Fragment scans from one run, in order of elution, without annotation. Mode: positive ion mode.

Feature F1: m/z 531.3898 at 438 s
135.995 [158], 198.988 [170], 322.099 [172], 324.909 [187], 326.892 [155], 375.393 [187], 400.795 [147], 408.856 [158], 411.201 [149], 433.949 [198], 443.269 [144], 463.165 [147], 489.148 [161], 531.384 [1000]

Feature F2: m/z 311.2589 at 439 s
121.102 [872], 136.976 [744], 147.064 [1000], 158.929 [641], 194.055 [705], 201.074 [654], 202.892 [833], 206.912 [654], 207.052 [718], 210.974 [654], 233.187 [641], 234.898 [820], 234.940 [641], 269.919 [872]

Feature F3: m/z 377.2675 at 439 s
196.913 [538], 246.894 [386], 258.883 [621], 267.919 [435], 277.008 [365], 293.905 [441], 294.904 [1000], 305.297 [393], 312.917 [586], 314.917 [365], 327.872 [359], 329.884 [448], 331.914 [379], 363.789 [372]

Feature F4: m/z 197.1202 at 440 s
101.988 [272], 102.967 [276], 131.002 [360], 138.954 [586], 140.962 [578], 152.957 [301], 156.963 [402], 157.965 [268], 158.969 [1000], 174.975 [557], 175.975 [268], 176.980 [515], 194.993 [410], 195.091 [255]

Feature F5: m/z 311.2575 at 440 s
133.105 [921], 151.979 [776], 174.900 [737], 185.104 [658], 196.916 [750], 223.908 [960], 232.931 [921], 238.947 [737], 242.922 [855], 249.896 [763], 258.911 [697], 268.835 [790], 271.914 [724], 299.907 [1000]

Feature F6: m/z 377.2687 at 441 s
140.035 [441], 160.040 [478], 196.915 [434], 232.937 [515], 270.924 [574], 274.894 [456], 276.894 [713], 294.904 [1000], 295.899 [603], 309.054 [515], 312.911 [625], 330.927 [794], 332.849 [441], 332.896 [544]

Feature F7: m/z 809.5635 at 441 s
139.889 [251], 177.107 [202], 184.076 [210], 186.082 [259], 478.232 [284], 574.729 [243], 623.500 [375], 638.719 [230], 673.781 [271], 700.701 [218], 753.695 [222], 764.529 [202], 807.589 [477], 809.561 [1000]

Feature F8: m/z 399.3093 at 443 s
184.073 [185], 186.925 [123], 232.934 [115], 254.885 [115], 262.903 [125], 281.177 [115], 317.898 [132], 319.196 [117], 320.886 [128], 334.347 [115], 337.203 [148], 341.174 [134], 351.228 [114], 399.308 [1000]

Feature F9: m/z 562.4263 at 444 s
104.107 [1000], 105.114 [242], 172.095 [231], 176.009 [269], 184.075 [346], 240.102 [231], 269.158 [223], 356.973 [223], 403.793 [246], 427.140 [250], 439.777 [223], 474.796 [227], 498.484 [231], 562.424 [865]

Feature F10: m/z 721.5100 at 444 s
140.150 [75], 184.072 [97], 199.179 [69], 301.889 [71], 322.149 [76], 489.153 [69], 521.794 [92], 523.277 [65], 550.481 [85], 558.805 [72], 665.464 [65], 679.491 [84], 704.705 [71], 721.509 [1000]

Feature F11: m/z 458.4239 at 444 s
114.099 [125], 116.107 [134], 124.994 [134], 138.129 [117], 156.141 [368], 173.148 [110], 174.149 [1000], 192.152 [100], 215.058 [113], 274.932 [150], 295.122 [110], 325.311 [507], 331.229 [124], 394.849 [105]

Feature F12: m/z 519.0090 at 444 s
354.863 [410], 386.072 [545], 408.847 [478], 424.494 [470], 429.183 [425], 442.480 [470], 451.493 [1000], 460.798 [448], 488.501 [478], 498.498 [791], 507.491 [784], 514.518 [440], 515.015 [455], 517.301 [739]

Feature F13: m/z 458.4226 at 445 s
98.098 [725], 113.130 [347], 156.139 [1000], 157.140 [377], 174.149 [916], 175.161 [365], 261.028 [347], 279.708 [395], 308.072 [539], 325.308 [892], 326.318 [527], 334.860 [431], 355.216 [413], 383.838 [359]

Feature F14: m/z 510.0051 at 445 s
291.237 [839], 306.930 [1000], 352.371 [887], 370.891 [839], 415.267 [952], 425.891 [871], 435.884 [936], 438.238 [887], 441.954 [855], 442.247 [984], 442.863 [887], 446.871 [936], 448.848 [887], 472.747 [807]

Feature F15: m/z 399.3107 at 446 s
125.000 [451], 159.982 [428], 181.024 [549], 187.058 [451], 227.145 [436], 246.869 [496], 261.154 [436], 269.158 [428], 288.121 [436], 299.900 [474], 324.353 [496], 330.247 [421], 338.405 [511], 399.308 [1000]

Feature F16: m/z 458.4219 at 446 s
98.094 [273], 109.102 [251], 114.955 [251], 156.136 [654], 174.151 [1000], 236.171 [264], 251.093 [294], 325.315 [364], 370.876 [281], 399.087 [424], 417.087 [446], 419.083 [403], 433.129 [312], 458.425 [277]

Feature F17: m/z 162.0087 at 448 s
88.970 [516], 99.936 [484], 120.081 [379], 120.951 [476], 133.977 [669], 134.097 [855], 134.939 [468], 135.104 [1000], 145.082 [363], 146.087 [516], 146.972 [444], 147.081 [347], 148.113 [411], 149.122 [387]

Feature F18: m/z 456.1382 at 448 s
174.150 [653], 250.261 [279], 325.317 [484], 326.320 [347], 337.160 [393], 354.095 [306], 399.082 [717], 400.083 [470], 401.078 [886], 409.761 [297], 417.090 [1000], 418.094 [288], 419.097 [397], 433.127 [420]

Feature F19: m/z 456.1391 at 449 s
114.091 [315], 274.955 [325], 315.098 [345], 319.035 [310], 332.838 [330], 391.885 [315], 399.078 [535], 400.077 [565], 401.069 [540], 417.090 [725], 418.917 [325], 419.080 [1000], 433.129 [325], 454.395 [300]

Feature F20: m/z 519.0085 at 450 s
135.003 [681], 211.214 [802], 226.956 [703], 366.260 [583], 442.491 [769], 451.486 [583], 453.225 [648], 455.733 [736], 459.240 [637], 477.230 [835], 479.569 [1000], 480.481 [583], 499.098 [648], 507.500 [571]

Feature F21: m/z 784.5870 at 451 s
135.006 [179], 158.967 [198], 184.074 [1000], 186.069 [179], 285.072 [176], 299.160 [194], 490.509 [223], 523.864 [242], 554.781 [223], 599.514 [231], 627.796 [209], 656.709 [187], 782.560 [212], 784.586 [286]

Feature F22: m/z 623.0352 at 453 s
185.079 [169], 291.230 [191], 313.203 [188], 353.267 [269], 393.969 [179], 471.156 [238], 477.741 [191], 477.982 [241], 491.285 [169], 515.729 [207], 540.008 [473], 546.817 [175], 619.357 [179], 623.035 [1000]

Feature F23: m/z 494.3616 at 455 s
155.010 [96], 166.032 [86], 192.887 [85], 283.163 [82], 322.349 [1000], 323.350 [309], 324.361 [80], 340.359 [296], 341.358 [90], 355.752 [84], 420.321 [147], 429.855 [89], 476.341 [111], 494.358 [88]

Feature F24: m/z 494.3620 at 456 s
98.984 [103], 125.000 [108], 133.089 [109], 155.010 [283], 198.057 [95], 252.274 [105], 301.958 [98], 321.239 [101], 322.347 [1000], 323.352 [486], 340.357 [538], 341.367 [219], 342.839 [119], 476.349 [188]

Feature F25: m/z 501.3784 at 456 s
135.008 [45], 166.998 [37], 187.028 [40], 242.886 [51], 287.881 [42], 303.197 [55], 305.172 [60], 338.156 [44], 353.268 [49], 355.861 [42], 402.834 [37], 408.843 [42], 443.164 [41], 501.377 [1000]

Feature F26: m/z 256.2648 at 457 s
102.092 [1000], 109.104 [509], 113.039 [579], 116.102 [456], 124.963 [456], 124.989 [526], 131.003 [947], 171.954 [553], 182.928 [526], 194.912 [456], 212.958 [491], 232.962 [447], 239.933 [421], 248.121 [491]

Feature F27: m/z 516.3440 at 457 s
176.992 [392], 190.130 [269], 205.078 [283], 309.082 [321], 333.194 [297], 351.247 [307], 353.268 [354], 393.340 [627], 457.361 [325], 473.300 [1000], 473.506 [274], 474.303 [377], 475.303 [325], 493.157 [311]

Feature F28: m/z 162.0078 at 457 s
92.062 [294], 97.956 [419], 116.003 [191], 116.931 [382], 120.083 [302], 132.083 [338], 133.976 [1000], 135.106 [691], 146.083 [375], 147.093 [397], 148.109 [441]

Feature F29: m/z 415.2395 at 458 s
107.009 [61], 109.104 [73], 112.990 [61], 131.005 [71], 136.932 [69], 137.018 [61], 293.187 [73], 295.197 [684], 296.199 [134], 313.207 [1000], 314.214 [114], 331.218 [788], 332.220 [108], 413.324 [902]

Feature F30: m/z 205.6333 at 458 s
88.962 [94], 95.086 [85], 98.975 [240], 103.021 [105], 112.991 [357], 113.995 [112], 115.004 [105], 116.987 [83], 131.002 [1000], 136.027 [89], 149.013 [544], 156.047 [100], 164.980 [102], 193.961 [115]

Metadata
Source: Homo sapiens
Instrument: maXis
Preparation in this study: Sputum extracted sequentially with ethyl acetate then methanol, dried and redissolved in methanol. Bruker maXis qTOF, water/acetonitrile gradient with 0.1% formic acid, 840 s run, positive ion data-dependent MS/MS.
Sample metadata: method: Bruker maXis qTOF, positive mode, LC-MS/MS; clinical group: cystic fibrosis; material: sputum; extract: ethyl acetate then methanol
Study: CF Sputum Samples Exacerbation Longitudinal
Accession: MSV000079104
